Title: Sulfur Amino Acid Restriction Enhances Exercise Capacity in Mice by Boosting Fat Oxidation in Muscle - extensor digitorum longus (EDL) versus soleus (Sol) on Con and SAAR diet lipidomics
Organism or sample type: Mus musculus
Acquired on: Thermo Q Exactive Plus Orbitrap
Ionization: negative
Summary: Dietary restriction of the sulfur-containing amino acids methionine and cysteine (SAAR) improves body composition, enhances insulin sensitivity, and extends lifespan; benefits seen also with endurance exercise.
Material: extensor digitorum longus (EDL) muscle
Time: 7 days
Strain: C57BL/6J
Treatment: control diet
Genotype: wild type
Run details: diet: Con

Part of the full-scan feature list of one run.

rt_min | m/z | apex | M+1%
14.82 | 914.609 | 1.4e5 | -
14.82 | 794.629 | 8.9e4 | -
14.82 | 227.129 | 8.3e4 | -
14.82 | 523.509 | 7.4e4 | -
14.82 | 373.187 | 7.2e4 | -
14.82 | 465.431 | 7.0e4 | -
14.84 | 802.595 | 5.8e5 | 45
14.84 | 551.339 | 2.3e5 | -
14.84 | 725.641 | 1.9e5 | -
14.84 | 798.605 | 1.8e5 | -
14.84 | 309.280 | 1.0e5 | -
14.84 | 521.494 | 1.0e5 | -
14.84 | 939.850 | 8.8e4 | -
14.84 | 967.761 | 7.6e4 | -
14.84 | 253.145 | 6.9e4 | -
14.84 | 250.145 | 6.4e4 | -
14.86 | 437.436 | 3.8e5 | 33
14.86 | 758.614 | 2.8e5 | -
14.86 | 707.656 | 2.4e5 | 44
14.86 | 696.635 | 2.1e5 | -
14.86 | 721.644 | 1.6e5 | -
14.86 | 597.474 | 1.5e5 | -
14.86 | 509.494 | 1.2e5 | -
14.86 | 802.669 | 1.2e5 | -
14.86 | 495.442 | 1.2e5 | -
14.86 | 758.649 | 1.2e5 | -
14.86 | 761.928 | 1.1e5 | -
14.86 | 705.676 | 1.1e5 | -
14.86 | 712.530 | 1.0e5 | -
14.86 | 493.462 | 9.7e4 | -
14.86 | 977.624 | 9.1e4 | -
14.86 | 537.488 | 7.5e4 | -
14.88 | 787.657 | 5.1e5 | -
14.88 | 799.691 | 3.6e5 | 54
14.88 | 309.102 | 2.6e5 | -
14.88 | 220.147 | 2.6e5 | -
14.88 | 751.695 | 2.5e5 | 69
14.88 | 815.560 | 2.4e5 | -
14.88 | 608.526 | 1.6e5 | -
14.88 | 965.420 | 1.6e5 | 94
